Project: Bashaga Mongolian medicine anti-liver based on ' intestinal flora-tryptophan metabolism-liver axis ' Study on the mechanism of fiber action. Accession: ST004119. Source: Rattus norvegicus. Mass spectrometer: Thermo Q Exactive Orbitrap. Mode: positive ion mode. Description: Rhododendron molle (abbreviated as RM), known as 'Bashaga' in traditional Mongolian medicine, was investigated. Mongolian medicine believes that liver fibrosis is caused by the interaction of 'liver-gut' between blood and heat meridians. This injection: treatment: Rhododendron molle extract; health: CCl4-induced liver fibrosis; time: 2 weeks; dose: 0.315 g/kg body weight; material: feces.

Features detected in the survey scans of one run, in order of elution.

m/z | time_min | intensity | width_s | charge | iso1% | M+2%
594.4800 | 12.11 | 2.4e5 | 21 | - | - | -
280.2350 | 12.11 | 2.3e5 | 13 | - | - | -
689.3996 | 12.11 | 2.3e5 | 56 | - | - | -
409.3097 | 12.11 | 2.2e5 | 21 | - | - | -
717.3954 | 12.11 | 2.2e5 | 9 | - | - | -
299.2582 | 12.11 | 2.2e5 | 11 | - | - | -
693.3288 | 12.11 | 2.0e5 | 13 | - | - | -
394.3009 | 12.11 | 2.0e5 | 24 | - | - | -
108.5179 | 12.11 | 1.8e5 | 17 | - | - | -
483.3810 | 12.15 | 1.3e6 | 11 | - | - | -
414.3938 | 12.15 | 1.1e6 | 9 | - | - | -
476.4096 | 12.15 | 6.6e5 | 13 | - | - | -
350.3415 | 12.15 | 6.3e5 | 6 | - | - | -
112.5199 | 12.15 | 5.0e5 | 26 | - | - | -
200.2062 | 12.15 | 2.6e5 | 22 | - | - | -
130.1539 | 12.18 | 8.7e5 | 17 | - | - | -
200.3125 | 12.18 | 2.1e5 | 28 | - | - | -
637.4414 | 12.18 | 2.1e5 | 21 | - | - | -
856.8607 | 12.18 | 2.0e5 | 15 | - | - | -
158.0964 | 12.18 | 1.9e5 | 9 | - | - | -
393.3512 | 12.22 | 1.9e6 | 9 | 1 | 28 | -
217.1951 | 12.22 | 1.3e6 | 15 | - | - | -
417.2995 | 12.22 | 1.1e6 | 11 | - | - | -
430.2614 | 12.22 | 5.4e5 | 7 | - | - | -
310.3103 | 12.22 | 4.1e5 | 9 | - | - | -
130.1674 | 12.22 | 2.9e5 | 71 | - | - | -
543.2908 | 12.22 | 1.7e5 | 41 | - | - | -
483.2867 | 12.26 | 1.1e6 | 7 | - | - | -
413.3411 | 12.26 | 1.0e6 | 13 | - | - | -
545.3234 | 12.26 | 9.5e5 | 7 | - | - | -
443.2942 | 12.26 | 5.8e5 | 9 | - | - | -
471.3445 | 12.26 | 5.2e5 | 15 | - | - | -
469.3286 | 12.26 | 4.6e5 | 13 | 1 | 39 | -
701.4799 | 12.26 | 2.6e5 | 9 | - | - | -
410.3116 | 12.26 | 1.7e5 | 26 | - | - | -
432.3595 | 12.29 | 1.6e6 | 11 | 1 | 29 | -
454.3410 | 12.29 | 1.6e6 | 11 | 1 | 39 | -
374.2475 | 12.29 | 8.2e5 | 6 | - | - | -
556.5294 | 12.29 | 8.0e5 | 17 | 1 | 50 | -
578.5111 | 12.29 | 5.1e5 | 15 | 1 | 49 | -
